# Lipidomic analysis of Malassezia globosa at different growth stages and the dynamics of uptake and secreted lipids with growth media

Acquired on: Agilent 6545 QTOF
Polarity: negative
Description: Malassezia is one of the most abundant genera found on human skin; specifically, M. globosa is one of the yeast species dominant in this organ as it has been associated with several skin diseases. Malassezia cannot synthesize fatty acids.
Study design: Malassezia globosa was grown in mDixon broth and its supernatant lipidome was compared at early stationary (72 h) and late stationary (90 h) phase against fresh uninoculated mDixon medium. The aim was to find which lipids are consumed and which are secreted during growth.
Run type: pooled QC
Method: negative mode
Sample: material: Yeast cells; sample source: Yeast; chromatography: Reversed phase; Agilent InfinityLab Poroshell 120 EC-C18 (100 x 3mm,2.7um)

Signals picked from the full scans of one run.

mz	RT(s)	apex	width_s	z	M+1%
168.836	103	2.1e3	8	-	-
167.836	104	1.6e3	7	-	-
1055.867	104	1.1e3	8	-	-
171.831	105	1.4e3	7	-	-
504.370	105	1.1e3	4	-	-
465.287	105	1.0e3	3	-	-
982.990	105	2.7e3	15	-	-
497.312	107	1.5e3	3	1	45
607.350	108	1.4e3	3	-	-
220.028	109	1.5e3	1	-	-
203.016	109	1.4e3	3	-	-
542.298	112	1.1e3	3	-	-
427.263	112	2.3e3	3	1	36
479.301	112	2.1e3	4	-	-
293.179	112	1.9e3	3	1	26
339.201	112	2.8e3	3	1	28
265.149	112	2.1e3	2	-	-
109.041	112	2.0e3	4	-	-
438.335	112	1.8e3	2	-	-
421.228	112	1.7e3	2	-	-
827.586	112	1.3e3	3	1	58
805.561	113	3.0e3	2	1	47
481.300	113	1.8e3	3	-	-
116.026	113	1.5e3	4	-	-
390.274	113	1.5e3	3	-	-
309.175	113	1.2e3	2	-	-
459.274	113	1.0e3	5	-	-
478.305	113	1.1e3	4	-	-
315.255	113	2.2e3	4	-	-
229.181	113	1.3e3	3	-	-
202.019	113	1.2e3	11	-	-
480.303	113	1.1e3	4	-	-
449.328	114	1.7e3	6	-	-
305.105	114	1.5e3	3	-	-
811.575	114	1.3e3	3	1	70
509.295	114	1.0e3	3	-	-
447.313	115	2.8e3	5	-	-
313.079	115	1.2e3	3	-	-
969.006	116	1.0e3	7	-	-
171.832	116	1.2e3	5	-	-
982.989	116	2.2e3	5	1	40
155.874	119	1.6e3	3	-	-
119.025	120	1.4e3	3	-	-
106.041	120	1.0e3	1	-	-
343.287	120	1.2e3	2	-	-
476.264	120	1.7e3	2	-	-
353.201	121	2.8e3	5	-	-
294.183	121	1.6e3	5	-	-
852.568	121	2.9e3	4	1	83
527.300	121	1.6e3	5	-	-
239.096	121	1.4e3	1	-	-
841.620	121	1.3e3	3	1	68
1220.839	121	1.3e3	5	1	46
422.232	121	1.2e3	4	-	-
441.254	121	1.2e3	5	-	-
550.292	121	3.2e3	4	-	-
506.297	121	2.9e3	4	-	-
498.290	121	2.8e3	5	-	-
471.271	121	2.6e3	6	-	-
489.305	121	2.4e3	4	1	41
713.519	121	2.1e3	3	1	74
831.559	121	1.4e3	4	-	-
799.574	121	1.2e3	4	1	72
1628.093	121	1.2e3	4	1	102
449.328	121	1.2e3	4	-	-
461.289	121	1.2e3	2	-	-
139.007	122	3.3e3	6	-	-
1253.865	122	2.0e3	4	1	78
577.303	122	1.8e3	3	-	-
303.201	122	1.7e3	5	1	34
850.572	122	1.4e3	4	-	-
1209.856	122	1.3e3	3	1	60
123.012	122	1.2e3	5	-	-
395.263	122	1.1e3	5	-	-
524.290	122	1.1e3	3	-	-
485.286	122	1.1e3	3	-	-
1239.821	122	1.1e3	3	1	66
514.329	122	1.1e3	7	-	-
505.290	122	3.3e3	3	-	-
821.536	122	3.1e3	4	1	58
489.185	122	3.1e3	3	1	23
1182.862	122	2.8e3	3	-	-
732.498	122	2.6e3	4	-	-
504.300	122	2.3e3	4	-	-
533.294	122	2.2e3	3	1	42
321.211	122	2.2e3	4	-	-
555.298	122	1.9e3	3	-	-
511.294	122	1.9e3	4	1	34
549.300	122	1.8e3	4	-	-
341.200	122	1.8e3	5	-	-
832.564	122	1.5e3	2	1	47
525.289	122	1.4e3	4	-	-
157.016	122	1.2e3	5	-	-
528.301	122	1.1e3	4	-	-
554.301	122	1.1e3	5	-	-
791.567	122	2.7e3	3	1	52
1213.819	122	2.3e3	4	1	77
826.590	122	2.2e3	4	-	-
477.286	122	1.9e3	4	-	-
499.292	122	1.5e3	5	-	-
